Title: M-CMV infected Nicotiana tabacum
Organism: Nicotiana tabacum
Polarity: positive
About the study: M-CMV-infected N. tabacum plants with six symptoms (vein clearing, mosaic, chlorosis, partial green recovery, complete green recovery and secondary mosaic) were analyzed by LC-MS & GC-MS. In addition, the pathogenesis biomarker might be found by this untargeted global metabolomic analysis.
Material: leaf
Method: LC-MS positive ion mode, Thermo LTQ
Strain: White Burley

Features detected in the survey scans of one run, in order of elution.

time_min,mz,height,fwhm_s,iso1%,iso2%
5.20,401.9,4.8e4,4,-,-
5.20,309.3,3.4e4,6,-,-
5.20,243.5,3.2e4,3,-,-
5.20,265.2,2.7e4,2,-,-
5.20,228.1,2.3e4,4,-,-
5.20,364.1,1.8e4,5,-,-
5.20,786.3,1.5e4,4,-,-
5.21,699.7,6.6e4,3,-,-
5.21,249.3,6.2e4,3,-,-
5.21,731.7,4.1e4,3,65,29
5.21,401.5,3.9e4,4,-,-
5.21,289.3,3.6e4,4,-,-
5.21,694.2,2.4e4,4,-,-
5.21,260.2,2.2e4,4,-,-
5.21,718.4,2.2e4,5,-,-
5.21,621.5,1.9e4,9,-,-
5.21,695.2,1.8e4,3,-,-
5.21,403.3,1.6e4,14,-,-
5.21,725.7,1.6e4,5,-,-
5.21,720.5,1.5e4,2,-,-
5.21,902.5,1.4e4,11,-,-
5.21,755.7,1.4e4,5,-,-
5.21,744.0,1.3e4,4,-,-
5.22,127.1,4.6e4,4,-,-
5.22,141.1,2.3e4,4,-,-
5.22,911.8,1.7e4,9,-,-
5.22,949.7,1.5e4,3,-,-
5.22,591.4,1.5e4,3,-,-
5.22,427.4,1.3e4,7,-,-
5.22,698.6,1.2e4,4,-,-
5.22,811.9,1.2e4,3,-,-
5.22,457.1,6.0e4,2,40,-
5.22,981.6,5.9e4,3,-,-
5.22,726.5,5.0e4,3,-,-
5.22,729.2,3.1e4,3,-,-
5.22,352.3,3.0e4,3,-,-
5.22,381.4,2.2e4,7,-,-
5.22,483.5,1.8e4,3,-,-
5.22,738.8,1.8e4,6,-,-
5.23,379.4,4.3e4,4,-,-
5.23,854.1,2.9e4,19,-,-
5.23,763.9,1.6e4,5,-,-
5.23,775.1,1.3e4,5,-,-
5.23,993.8,1.2e4,3,-,-
5.24,342.1,6.0e4,2,-,-
5.24,363.7,3.4e4,2,-,-
5.24,383.3,3.3e4,2,-,-
5.24,397.3,3.0e4,2,-,-
5.24,396.4,2.7e4,2,-,-
5.24,262.2,2.5e4,4,-,-
5.24,836.7,1.9e4,4,-,-
5.24,817.3,1.7e4,3,-,-
5.24,861.7,1.6e4,7,-,-
5.24,991.8,1.6e4,3,-,-
5.24,425.3,1.4e4,3,-,-
5.24,930.6,1.2e4,4,-,-
5.25,485.4,2.4e4,1,-,-
5.25,902.0,2.0e4,5,-,-
5.25,414.4,1.7e4,3,-,-
5.25,860.7,1.5e4,8,-,-
5.25,623.8,1.5e4,4,-,-
5.25,616.3,1.4e4,3,-,-
5.25,989.5,1.3e4,4,-,-
5.25,378.2,4.1e4,3,-,-
5.25,906.3,2.1e4,3,-,-
5.25,608.5,1.9e4,5,-,-
5.25,320.3,1.8e4,5,-,-
5.25,193.1,1.6e4,9,-,-
5.25,624.6,1.5e4,4,-,-
5.25,678.6,1.2e4,5,-,-
5.26,294.2,6.2e4,2,-,-
5.26,729.5,6.0e4,2,41,-
5.26,373.9,5.1e4,3,-,-
5.26,295.3,3.8e4,16,-,-
5.26,236.2,3.5e4,2,-,-
5.26,277.3,3.2e4,2,-,-
5.26,299.3,2.9e4,2,-,-
5.26,293.3,2.7e4,2,-,-
5.26,905.7,2.1e4,4,-,-
5.26,258.2,1.7e4,2,-,-
5.26,380.4,1.5e4,11,-,-
5.26,359.4,5.9e4,2,-,-
5.26,663.3,4.8e4,3,46,-
5.26,354.4,4.4e4,4,-,-
5.26,478.2,3.2e4,2,46,-
5.26,713.4,2.2e4,6,-,-
5.26,771.6,2.0e4,10,-,-
5.26,739.5,2.0e4,3,54,-
5.26,483.5,1.9e4,3,-,-
5.26,929.2,1.7e4,5,-,-
5.26,256.2,1.7e4,5,-,-
5.26,888.7,1.5e4,2,-,-
5.26,769.4,1.5e4,8,-,-
5.26,926.2,1.3e4,5,-,-
5.27,665.7,1.6e4,9,-,-
5.27,226.4,1.3e4,8,-,-
5.28,681.7,5.6e4,3,66,-
5.28,723.5,4.7e4,1,66,-
5.28,904.2,3.5e4,10,-,-
5.28,607.6,3.3e4,5,-,-
